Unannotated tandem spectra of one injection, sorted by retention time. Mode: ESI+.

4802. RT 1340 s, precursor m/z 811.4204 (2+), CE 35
(1359.6066,22)
(1223.5657,38)
(1222.6246,90)
(1221.6057,135)
(1166.6108,47)
(1165.5703,191)
(1164.5432,298)
(1066.6118,82)
(1065.4325,141)
(995.4595,41)
(994.4822,75)
(802.4337,38)
(801.6367,74)
(794.6738,40)
(793.5709,131)
(792.5101,28)
(789.4330,25)
(788.5681,224)
(787.8250,186)
(737.5471,303)
(736.9094,889)
(736.2950,999)
(728.1591,107)
(727.3208,57)
(723.0743,158)
(722.4246,154)
(681.1067,185)
(680.0875,934)
(671.2170,46)
(666.5487,190)
(665.7933,108)
(555.3080,24)
(538.3763,36)
(456.3527,40)
(439.3788,27)
(308.0781,30)

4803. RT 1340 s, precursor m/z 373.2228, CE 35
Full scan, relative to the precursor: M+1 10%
(363.9176,72)
(358.0453,21)
(357.0108,153)
(355.9848,20)
(355.1258,429)
(353.1532,11)
(348.7975,31)
(345.7160,11)
(345.0008,22)
(344.1335,10)
(343.0915,51)
(341.0842,46)
(338.0088,11)
(337.1827,55)
(326.8564,58)
(314.3680,15)
(313.1593,157)
(303.8104,13)
(297.7140,17)
(295.9554,15)
(285.1998,14)
(284.1610,21)
(283.2159,27)
(272.7527,19)
(271.8336,11)
(268.8121,11)
(265.1774,34)
(259.1020,16)
(211.1110,999)
(193.2121,243)
(160.0131,12)
(148.8896,15)
(140.8950,13)
(138.9980,20)
(133.1194,153)
(119.1312,154)

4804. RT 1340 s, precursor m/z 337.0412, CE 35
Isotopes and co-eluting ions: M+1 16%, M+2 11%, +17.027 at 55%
(334.0008,31)
(327.7625,19)
(324.0051,15)
(323.0557,57)
(322.0198,160)
(320.8975,999)
(319.2091,97)
(314.2030,10)
(309.0898,31)
(308.0963,11)
(304.9672,20)
(301.0729,21)
(295.0916,11)
(294.1979,16)
(293.1475,28)
(277.1977,18)
(263.1889,28)
(253.0828,40)
(246.9606,14)
(245.1373,12)
(223.1495,10)
(215.0808,39)
(212.9689,15)
(197.0707,95)
(123.0487,36)
(114.0881,17)

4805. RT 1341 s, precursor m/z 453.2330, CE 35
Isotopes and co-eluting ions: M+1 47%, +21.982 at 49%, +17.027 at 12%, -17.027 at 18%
(444.2826,200)
(440.9055,111)
(439.1883,199)
(435.0678,999)
(434.0092,412)
(428.8423,167)
(425.9969,471)
(423.2591,87)
(422.3850,115)
(421.1183,61)
(416.4427,75)
(411.7943,176)
(410.2116,110)
(407.1512,490)
(396.2101,82)
(395.0976,125)
(368.8900,131)
(367.9018,75)
(367.2964,110)
(363.3278,204)
(355.4025,60)
(347.1699,94)
(339.1142,87)
(334.0508,91)
(333.3331,82)
(326.3832,68)
(320.9892,105)
(309.3535,213)
(307.0681,450)
(291.2488,700)
(287.1743,190)
(283.9655,84)
(281.2319,203)
(275.0711,89)
(270.8808,84)
(261.2936,68)

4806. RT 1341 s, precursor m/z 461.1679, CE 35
(452.2232,20)
(447.8835,19)
(446.0785,55)
(445.0203,83)
(444.2343,79)
(442.8678,999)
(440.9767,16)
(430.0159,101)
(428.8194,24)
(427.7926,58)
(425.1611,29)
(424.3089,31)
(420.6774,17)
(417.1710,376)
(415.0490,22)
(413.9840,50)
(402.2273,16)
(401.2627,55)
(400.1640,39)
(398.8116,17)
(397.4096,19)
(395.0927,25)
(389.1702,15)
(375.0352,20)
(370.8735,52)
(357.3644,21)
(355.4342,17)
(353.0099,20)
(339.8898,15)
(329.2317,19)
(307.8827,19)
(306.3730,20)
(299.1008,116)
(287.2469,35)
(251.1706,35)
(207.1028,31)

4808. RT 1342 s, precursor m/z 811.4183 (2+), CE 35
(1358.6964,18)
(1223.5135,31)
(1222.5049,57)
(1221.5767,107)
(1166.5742,82)
(1165.5725,164)
(1164.5376,269)
(1067.5703,24)
(1066.5404,67)
(1065.5535,117)
(995.6274,26)
(994.3699,60)
(801.7278,97)
(794.6287,22)
(793.5775,122)
(792.7499,49)
(789.0594,66)
(788.1187,292)
(780.4758,25)
(737.1202,963)
(736.3404,999)
(728.5833,33)
(727.6570,79)
(723.5211,52)
(722.6727,223)
(714.7420,19)
(681.0346,158)
(680.1071,764)
(671.2360,31)
(666.6677,129)
(665.8663,110)
(538.3249,40)
(456.3141,31)
(421.3406,20)
(364.2986,24)
(308.3581,54)

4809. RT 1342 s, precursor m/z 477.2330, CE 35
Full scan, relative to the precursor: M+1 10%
(468.3570,60)
(467.6837,43)
(460.4294,26)
(459.0580,999)
(445.1494,31)
(443.2039,21)
(441.1398,95)
(440.4751,57)
(433.0148,22)
(432.0923,16)
(431.2202,50)
(423.1280,19)
(422.0285,27)
(416.8457,37)
(415.3152,23)
(405.3234,32)
(403.0282,23)
(391.2915,25)
(390.4417,25)
(387.2280,33)
(376.9681,15)
(375.2477,25)
(373.2045,22)
(371.6787,14)
(370.7666,16)
(353.7553,34)
(315.3115,31)
(305.1805,18)
(301.0562,24)
(299.0653,65)
(284.1728,15)
(282.9323,16)
(281.8067,17)
(229.1837,144)
(211.1479,49)
(208.0430,16)

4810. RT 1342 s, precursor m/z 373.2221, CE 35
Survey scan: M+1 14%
(364.0253,182)
(358.3708,136)
(357.1022,639)
(356.1355,163)
(355.1486,676)
(346.1326,29)
(345.2728,188)
(343.2139,56)
(340.9953,92)
(338.7128,53)
(337.2277,115)
(331.2900,143)
(328.1691,85)
(327.1821,196)
(324.8757,107)
(314.2346,59)
(313.2252,274)
(308.6828,35)
(299.1813,29)
(296.8933,30)
(292.7850,43)
(288.8289,76)
(284.8077,36)
(282.8685,88)
(269.0023,50)
(265.0203,26)
(255.2377,28)
(247.1948,31)
(244.2485,32)
(240.2022,49)
(211.0662,999)
(202.0685,30)
(191.0501,30)
(164.0460,113)
(133.0558,181)
(119.1278,131)

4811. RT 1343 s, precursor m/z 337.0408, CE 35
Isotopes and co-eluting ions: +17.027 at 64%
(328.2648,15)
(322.9855,33)
(322.0242,156)
(320.9427,999)
(319.0825,97)
(309.1705,35)
(301.1725,16)
(295.2503,15)
(293.1676,26)
(291.0459,18)
(281.1257,18)
(263.0920,14)
(261.0950,24)
(253.2072,51)
(231.0543,12)
(214.8605,44)
(213.0330,18)
(197.1459,31)
(123.0253,36)
(114.0200,16)

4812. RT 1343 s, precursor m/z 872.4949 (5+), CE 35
(1448.0656,19)
(1153.6340,19)
(1152.7133,39)
(1144.8618,11)
(1143.9009,16)
(1107.3342,14)
(1106.5021,50)
(1071.2039,13)
(1070.3674,35)
(1068.9895,999)
(1040.6412,21)
(1039.6062,34)
(1036.3370,13)
(998.6441,19)
(966.3129,23)
(965.5877,18)
(927.5676,18)
(926.4358,14)
(908.5120,10)
(893.1503,12)
(853.8990,11)
(830.2601,41)
(801.9391,177)
(731.2343,10)
(724.5506,13)
(576.9943,108)
(568.0674,24)
(562.9545,12)
(520.8873,16)
(520.2266,40)
(512.4221,15)
(506.7347,14)
(497.9460,11)

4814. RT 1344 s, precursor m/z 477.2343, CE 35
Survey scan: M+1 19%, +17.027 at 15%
(468.1268,26)
(462.8060,30)
(461.7669,23)
(459.0269,999)
(458.2749,347)
(452.8163,25)
(449.7168,21)
(441.1147,609)
(440.3993,204)
(433.3011,37)
(432.3214,52)
(431.1212,31)
(423.2707,166)
(422.3896,42)
(419.0104,22)
(417.0089,24)
(405.1104,44)
(397.2336,29)
(386.9253,27)
(371.1041,35)
(367.2828,44)
(346.0790,19)
(335.0107,20)
(320.8639,20)
(315.3195,19)
(314.3373,23)
(298.8630,30)
(281.1013,28)
(255.0815,22)
(249.1810,38)
(230.9677,40)
(228.9514,199)
(211.0513,326)
(193.0705,97)
(175.2026,71)
(147.1648,19)

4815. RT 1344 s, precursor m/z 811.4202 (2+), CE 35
(1358.7334,13)
(1223.6365,22)
(1222.6123,33)
(1221.6166,57)
(1166.5520,35)
(1165.4989,97)
(1164.5254,149)
(1067.4338,13)
(1066.5149,40)
(1065.4540,79)
(995.4687,21)
(994.4389,38)
(801.5345,44)
(794.0396,33)
(793.1871,74)
(789.1071,54)
(788.1333,172)
(737.5890,140)
(736.5933,999)
(728.6494,28)
(727.8177,50)
(723.4836,27)
(722.6536,128)
(681.0610,75)
(680.0928,486)
(666.4687,74)
(665.8262,82)
(555.3281,18)
(538.3918,18)
(456.2861,22)
(439.1931,15)
(308.3300,19)

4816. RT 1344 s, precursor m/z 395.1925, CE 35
(386.6758,84)
(385.9494,210)
(381.1034,421)
(379.9275,874)
(378.8549,499)
(377.3607,999)
(376.7242,471)
(371.7704,79)
(367.2451,421)
(365.9915,165)
(365.2251,263)
(363.1155,251)
(359.0500,323)
(354.2689,93)
(353.1805,192)
(351.1351,264)
(350.1334,92)
(349.3103,164)
(348.1320,102)
(341.9607,73)
(339.2127,73)
(337.0104,139)
(335.3915,250)
(325.1790,205)
(311.1621,303)
(291.2747,73)
(281.3358,90)
(279.9405,133)
(266.9573,105)
(258.9381,146)
(251.1537,122)
(249.2034,85)
(241.1819,119)
(208.8970,78)
(203.0099,100)
(186.9844,97)

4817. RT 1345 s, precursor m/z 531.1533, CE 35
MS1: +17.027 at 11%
(513.1266,21)
(487.1077,999)
(469.2104,32)
(445.2015,81)
(385.1205,16)

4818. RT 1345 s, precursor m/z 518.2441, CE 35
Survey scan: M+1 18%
(454.1306,11)
(396.9149,271)
(356.0400,58)
(284.1466,36)
(235.2102,999)
(217.2441,294)

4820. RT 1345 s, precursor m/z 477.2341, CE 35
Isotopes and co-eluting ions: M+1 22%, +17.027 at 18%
(468.2900,18)
(467.5534,20)
(459.1097,999)
(458.3721,310)
(441.0224,630)
(440.4217,192)
(433.3089,14)
(431.2075,15)
(423.0863,299)
(397.1549,22)
(389.1472,12)
(387.7074,11)
(357.2168,13)
(355.2267,12)
(315.2215,29)
(281.0924,11)
(248.7819,18)
(230.9324,43)
(229.0787,150)
(211.2063,267)
(193.1638,115)
(137.1248,19)

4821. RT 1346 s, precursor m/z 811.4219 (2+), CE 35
(1359.7108,14)
(1223.6262,16)
(1222.5938,41)
(1221.5769,64)
(1166.6816,29)
(1165.5405,82)
(1164.5220,156)
(1066.5371,35)
(1065.4924,66)
(995.4534,19)
(994.4387,37)
(801.7608,62)
(794.9494,11)
(794.1398,34)
(793.2988,78)
(789.0567,42)
(788.1406,169)
(737.5172,191)
(736.6284,999)
(728.5466,30)
(727.6614,43)
(723.2209,79)
(722.3607,80)
(714.5381,16)
(681.0882,80)
(680.4586,184)
(679.8491,249)
(666.9356,18)
(666.0165,131)
(626.3463,15)
(555.2722,18)
(538.3430,13)
(456.2740,16)
(439.3434,19)
(308.0990,21)

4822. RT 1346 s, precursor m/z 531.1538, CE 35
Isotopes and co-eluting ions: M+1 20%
(513.1724,17)
(487.0878,999)
(469.0714,27)
(445.2396,89)
(385.0758,12)

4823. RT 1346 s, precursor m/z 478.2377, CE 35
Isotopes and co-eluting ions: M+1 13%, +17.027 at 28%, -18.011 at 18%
(469.5190,161)
(462.7143,104)
(461.2890,147)
(460.5317,161)
(459.9046,999)
(458.0042,69)
(457.1263,71)
(454.2990,276)
(453.4735,76)
(449.3530,46)
(446.7062,143)
(443.3075,86)
(441.9576,190)
(438.7855,85)
(437.2445,155)
(436.2307,43)
(434.2450,72)
(424.7338,43)
(416.1177,73)
(404.1616,82)
(399.2232,42)
(396.7945,68)
(390.9644,43)
(389.8623,60)
(373.6993,44)
(339.1235,68)
(321.8500,64)
(287.3065,54)
(286.0313,43)
(230.2558,68)
(218.7737,54)
(214.7684,59)
(213.2655,43)
(211.9952,62)
(200.0161,93)
(188.1736,49)

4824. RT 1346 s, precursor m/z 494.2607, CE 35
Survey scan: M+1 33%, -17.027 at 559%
(484.7629,103)
(479.1848,68)
(478.4070,166)
(477.1961,52)
(476.2022,999)
(470.8045,43)
(466.3204,195)
(462.0543,640)
(458.3072,157)
(457.2866,57)
(453.0869,168)
(450.5426,110)
(433.8076,55)
(433.1394,44)
(431.0789,43)
(418.4953,71)
(415.0750,45)
(404.2511,77)
(387.9327,60)
(374.0671,52)
(371.1827,97)
(348.3245,115)
(332.3540,228)
(331.1752,54)
(330.1867,863)
(328.1994,98)
(319.3359,97)
(312.1968,325)
(308.3428,57)
(303.0820,47)
(299.2105,95)
(294.3346,56)
(288.2630,59)
(287.3070,59)
(255.1853,46)
(225.0020,53)

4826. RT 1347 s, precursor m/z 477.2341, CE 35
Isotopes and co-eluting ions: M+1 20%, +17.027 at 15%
(462.8112,18)
(459.0291,999)
(458.3147,188)
(453.5270,16)
(441.0931,859)
(440.3398,190)
(433.2310,12)
(423.1783,194)
(418.8921,12)
(415.1082,12)
(405.3880,11)
(404.7058,13)
(397.1190,16)
(378.1989,15)
(361.1175,11)
(319.0009,11)
(315.1972,32)
(305.3215,12)
(299.0554,11)
(289.1281,15)
(249.1088,14)
(230.9608,41)
(229.0788,219)
(213.1761,22)
(211.2030,352)
(193.0895,92)
(175.1125,89)
(135.0755,13)

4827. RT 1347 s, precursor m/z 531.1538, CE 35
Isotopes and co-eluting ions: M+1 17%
(513.1462,12)
(512.0571,11)
(487.1066,999)
(469.1815,29)
(445.2900,84)
(444.2410,11)
(385.1480,13)

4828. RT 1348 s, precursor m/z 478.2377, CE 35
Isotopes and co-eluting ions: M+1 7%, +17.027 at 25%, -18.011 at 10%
(468.6618,53)
(460.9974,53)
(460.0434,999)
(459.2831,219)
(454.8149,40)
(454.0768,94)
(450.2513,55)
(448.1167,41)
(445.2414,51)
(443.1639,305)
(441.9822,456)
(440.5092,54)
(434.2244,77)
(432.3116,48)
(424.4633,136)
(423.2126,43)
(416.1410,54)
(394.1660,58)
(387.6742,45)
(371.2509,65)
(356.1839,46)
(339.2995,69)
(335.1237,40)
(325.1433,43)
(316.2587,49)
(305.3369,164)
(298.0682,84)
(282.3362,53)
(280.0571,37)
(274.0210,40)
(251.0410,91)
(229.9519,40)
(229.1676,81)
(214.9268,41)
(212.0913,59)
(210.9557,49)

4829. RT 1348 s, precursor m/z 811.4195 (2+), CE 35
(1359.7235,14)
(1358.6407,15)
(1223.6284,13)
(1222.5776,46)
(1221.5494,50)
(1166.6599,32)
(1165.5378,131)
(1164.5188,192)
(1067.3401,13)
(1066.5262,52)
(1065.4573,70)
(995.5552,15)
(994.3973,38)
(802.5667,16)
(801.7685,60)
(795.2303,17)
(794.0666,69)
(793.1876,69)
(789.0391,54)
(788.0959,183)
(780.2554,22)
(737.5046,208)
(736.5954,999)
(728.4362,24)
(727.6172,53)
(723.5139,27)
(722.6950,143)
(681.0168,124)
(680.0754,521)
(671.2087,25)
(666.4313,86)
(665.7422,34)
(538.4166,21)
(456.2197,21)
(439.2179,13)
(308.1665,30)

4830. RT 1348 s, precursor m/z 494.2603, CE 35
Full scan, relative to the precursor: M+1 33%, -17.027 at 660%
(479.0296,62)
(476.1365,999)
(466.2825,139)
(462.1912,462)
(458.0709,83)
(457.0958,133)
(452.4902,57)
(450.1093,99)
(449.0766,106)
(448.1345,80)
(444.3092,84)
(434.0940,86)
(432.2801,121)
(431.1838,54)
(422.6728,57)
(420.4613,76)
(405.0666,38)
(396.3325,88)
(392.0234,39)
(390.0301,34)
(374.2459,33)
(366.1116,50)
(332.3164,182)
(331.2959,108)
(330.0467,294)
(329.2773,44)
(326.1133,75)
(312.2112,323)
(305.3007,37)
(303.3565,34)
(298.3427,80)
(288.0087,68)
(286.2055,35)
(270.2521,66)
(269.0187,53)
(186.1510,89)

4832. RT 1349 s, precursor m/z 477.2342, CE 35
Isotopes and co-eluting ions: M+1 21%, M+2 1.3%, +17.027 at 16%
(462.2360,15)
(459.0629,999)
(458.2165,103)
(441.0881,707)
(440.3639,144)
(431.2245,28)
(423.0697,225)
(405.1120,13)
(397.2223,34)
(371.6682,17)
(361.2274,10)
(315.0501,35)
(305.3242,19)
(231.0894,52)
(228.9360,169)
(211.2220,341)
(193.1302,79)

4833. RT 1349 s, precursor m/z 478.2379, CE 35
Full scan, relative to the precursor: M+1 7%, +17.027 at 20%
(469.5679,34)
(468.8205,129)
(460.1264,999)
(455.7013,69)
(454.2633,290)
(448.1094,53)
(443.1991,155)
(442.1155,519)
(438.3650,82)
(435.1694,38)
(432.1585,49)
(429.9840,60)
(426.2878,52)
(424.1259,57)
(415.1450,45)
(396.8021,48)
(378.2323,76)
(371.0777,32)
(365.6587,37)
(362.3926,53)
(353.3554,65)
(339.1030,55)
(333.2440,51)
(330.8605,43)
(313.2044,53)
(305.2039,97)
(298.2144,78)
(271.0501,37)
(250.7209,46)
(249.0171,96)
(246.1336,32)
(230.2591,65)
(229.1703,58)
(211.1624,51)
(200.0657,60)
(173.1333,32)

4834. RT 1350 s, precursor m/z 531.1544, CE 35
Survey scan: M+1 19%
(513.1129,14)
(487.1341,999)
(469.1471,28)
(445.1501,75)
(385.0684,16)

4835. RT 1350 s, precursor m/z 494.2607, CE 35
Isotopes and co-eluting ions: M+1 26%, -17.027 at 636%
(484.8214,83)
(478.4691,86)
(477.1453,148)
(476.1649,559)
(466.3247,61)
(465.3022,165)
(464.4022,179)
(462.1079,999)
(458.2013,221)
(450.2280,196)
(448.1153,272)
(444.0218,168)
(443.0719,91)
(440.0485,55)
(434.3179,51)
(430.5276,51)
(421.2520,56)
(417.3089,42)
(416.2042,81)
(413.8055,54)
(405.2128,49)
(403.3604,50)
(390.1759,57)
(389.2404,55)
(388.2758,43)
(373.1087,53)
(361.9289,54)
(353.0432,59)
(332.2780,214)
(330.3138,128)
(319.2086,46)
(314.3450,103)
(296.2597,79)
(284.2501,39)
(252.1414,47)
(183.2315,40)

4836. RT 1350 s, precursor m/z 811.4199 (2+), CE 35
(1223.6274,17)
(1222.5953,43)
(1221.5685,61)
(1166.5192,30)
(1165.5732,90)
(1164.6008,163)
(1067.5247,11)
(1066.5001,40)
(1065.5303,71)
(995.4686,24)
(994.3760,39)
(801.7110,55)
(794.1042,42)
(793.1971,75)
(788.9665,39)
(788.0695,193)
(737.4917,178)
(736.6109,999)
(728.7718,13)
(727.8339,36)
(723.5198,31)
(722.6954,126)
(681.5051,15)
(680.5576,225)
(679.8341,260)
(671.3096,13)
(667.0541,20)
(666.1063,136)
(657.2851,12)
(626.3331,14)
(609.3821,13)
(555.5040,13)
(538.3615,16)
(456.1882,17)
(439.1882,15)
(308.2398,25)

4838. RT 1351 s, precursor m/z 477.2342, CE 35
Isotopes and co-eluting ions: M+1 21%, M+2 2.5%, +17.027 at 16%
(458.8659,999)
(457.2330,13)
(441.0773,486)
(440.4541,205)
(439.3555,21)
(431.1720,24)
(423.1539,183)
(405.2004,25)
(397.1600,22)
(315.2364,14)
(299.0422,19)
(249.0641,11)
(230.9637,24)
(229.0945,132)
(211.1277,293)
(193.0896,40)
(175.0576,59)
(135.1375,11)

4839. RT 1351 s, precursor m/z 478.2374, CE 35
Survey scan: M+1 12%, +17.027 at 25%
(469.2104,83)
(463.7485,66)
(461.9109,99)
(461.0016,110)
(460.1379,999)
(459.2010,61)
(450.3322,260)
(448.2278,85)
(447.4502,76)
(446.3413,113)
(442.4227,178)
(441.4321,160)
(438.0181,75)
(434.2785,149)
(432.0363,170)
(430.3595,61)
(419.3355,68)
(418.3308,64)
(414.2587,75)
(412.2257,55)
(406.0987,97)
(403.8587,53)
(400.0526,54)
(386.1017,57)
(385.1386,63)
(353.1702,76)
(347.2695,111)
(331.2573,65)
(326.0594,56)
(317.1000,53)
(316.0316,118)
(305.1895,72)
(287.9555,66)
(286.1523,80)
(282.0393,48)
(229.1590,60)

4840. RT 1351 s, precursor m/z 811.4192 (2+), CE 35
(1358.6844,12)
(1223.5684,15)
(1222.5958,42)
(1221.5876,56)
(1166.5297,32)
(1165.5089,103)
(1164.4954,151)
(1066.5142,32)
(1065.4860,73)
(995.5468,23)
(994.4824,35)
(801.7925,65)
(794.5275,19)
(793.6030,56)
(792.8445,27)
(789.0196,55)
(788.1209,171)
(737.5541,184)
(736.5866,999)
(728.5446,21)
(727.7139,42)
(723.1393,62)
(722.4075,82)
(682.6011,12)
(681.1513,65)
(680.0948,503)
(671.0622,13)
(666.9124,22)
(666.1086,127)
(657.4448,17)
(555.3573,13)
(538.3225,14)
(456.3083,13)
(439.2250,17)
(421.1846,14)
(308.1727,26)

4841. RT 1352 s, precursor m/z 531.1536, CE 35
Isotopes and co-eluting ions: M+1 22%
(513.1154,22)
(512.2271,14)
(487.0740,999)
(469.1569,33)
(445.1484,84)
(444.2369,12)
(385.0022,14)

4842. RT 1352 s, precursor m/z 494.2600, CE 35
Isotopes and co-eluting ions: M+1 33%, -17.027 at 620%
(479.1462,35)
(478.3247,64)
(477.1054,341)
(476.2388,705)
(470.4733,33)
(469.2191,31)
(462.2168,999)
(461.5479,140)
(458.3664,185)
(453.0711,35)
(451.2973,62)
(450.1717,103)
(448.1189,111)
(444.1626,218)
(434.0843,140)
(433.1866,66)
(432.1955,50)
(428.2637,60)
(419.2753,39)
(418.4940,69)
(415.7665,40)
(413.1377,95)
(412.1071,34)
(388.7036,31)
(374.9741,83)
(371.1700,79)
(370.1956,59)
(361.1188,34)
(337.1709,82)
(332.3658,160)
(329.2462,41)
(314.2713,40)
(295.6819,46)
(269.0888,51)
(243.2719,36)
(217.8495,40)

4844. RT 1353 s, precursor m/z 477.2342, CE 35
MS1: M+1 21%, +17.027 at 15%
(468.0282,94)
(461.1383,35)
(460.2870,66)
(459.2029,999)
(458.4611,605)
(457.1922,61)
(451.8144,34)
(441.0445,556)
(440.4114,87)
(433.1477,36)
(432.4753,40)
(431.4186,74)
(423.2798,130)
(422.6667,144)
(417.1973,52)
(416.3240,23)
(415.0500,31)
(396.7333,44)
(391.1907,67)
(386.2185,32)
(372.6843,61)
(357.0899,24)
(356.1606,27)
(349.0697,44)
(338.0079,27)
(315.1243,98)
(305.1566,26)
(284.2599,24)
(278.8016,21)
(263.0412,22)
(255.3121,29)
(229.0456,224)
(211.1200,210)
(193.2500,50)
(175.1652,67)
(152.1469,26)

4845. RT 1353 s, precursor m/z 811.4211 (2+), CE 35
(1358.7600,13)
(1223.6614,16)
(1222.5852,49)
(1221.6096,57)
(1166.6196,29)
(1165.5679,81)
(1164.5726,153)
(1066.5325,40)
(1065.5261,77)
(995.5303,17)
(994.4443,36)
(801.7629,57)
(795.2186,14)
(794.4011,15)
(793.5901,68)
(792.7636,18)
(789.0861,40)
(788.1458,194)
(780.3602,15)
(737.4730,174)
(736.5696,999)
(728.5818,17)
(727.7819,50)
(723.5666,25)
(722.6580,117)
(681.4520,24)
(680.4847,300)
(679.8534,268)
(671.0991,13)
(667.0124,27)
(666.0720,129)
(657.7016,13)
(538.3638,13)
(456.2768,16)
(421.2673,16)
(308.2292,20)

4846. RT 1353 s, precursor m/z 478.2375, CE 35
(469.4132,50)
(468.7837,57)
(463.7031,58)
(460.1745,999)
(459.3741,152)
(458.1466,78)
(457.0278,46)
(447.0389,46)
(446.1815,103)
(443.1823,117)
(442.2997,335)
(439.8376,59)
(433.9022,104)
(433.0375,47)
(431.8406,85)
(419.3351,54)
(418.1715,99)
(417.3318,63)
(416.0941,51)
(406.3448,47)
(404.7836,90)
(388.2912,121)
(379.9612,44)
(378.7100,69)
(377.0070,64)
(373.0867,89)
(345.1570,59)
(343.2275,70)
(321.0660,46)
(316.0698,63)
(301.3364,70)
(262.3017,51)
(253.0893,58)
(251.0434,68)
(230.0956,76)
(215.1564,47)

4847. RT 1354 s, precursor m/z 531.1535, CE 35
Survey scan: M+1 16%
(514.1467,25)
(513.1091,86)
(512.0689,29)
(487.1413,999)
(469.0507,45)
(445.1298,100)
(385.0826,13)

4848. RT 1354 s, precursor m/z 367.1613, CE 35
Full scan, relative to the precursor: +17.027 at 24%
(358.1465,111)
(353.1727,29)
(351.9134,103)
(350.9089,110)
(350.2440,51)
(349.1629,999)
(347.3491,32)
(339.0883,147)
(337.0345,79)
(336.1819,23)
(335.2418,117)
(330.8068,135)
(326.0573,21)
(323.0649,84)
(321.0877,127)
(319.1665,49)
(309.1767,46)
(308.1490,23)
(307.1961,86)
(305.7401,38)
(291.1382,37)
(286.1448,70)
(280.9519,61)
(279.7169,25)
(276.9482,35)
(270.1831,48)
(269.3013,21)
(265.0329,37)
(249.1813,46)
(230.9451,126)
(223.1160,21)
(217.0323,22)
(213.1192,30)
(212.1032,23)
(207.2099,27)
(127.1399,44)

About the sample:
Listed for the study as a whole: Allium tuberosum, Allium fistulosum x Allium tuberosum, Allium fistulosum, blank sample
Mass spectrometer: LTQ-FT (Thermo Fisher Scientific)
Run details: organism: Allium tuberosum; cultivar: Kinumidori; tissue: leaf
Project: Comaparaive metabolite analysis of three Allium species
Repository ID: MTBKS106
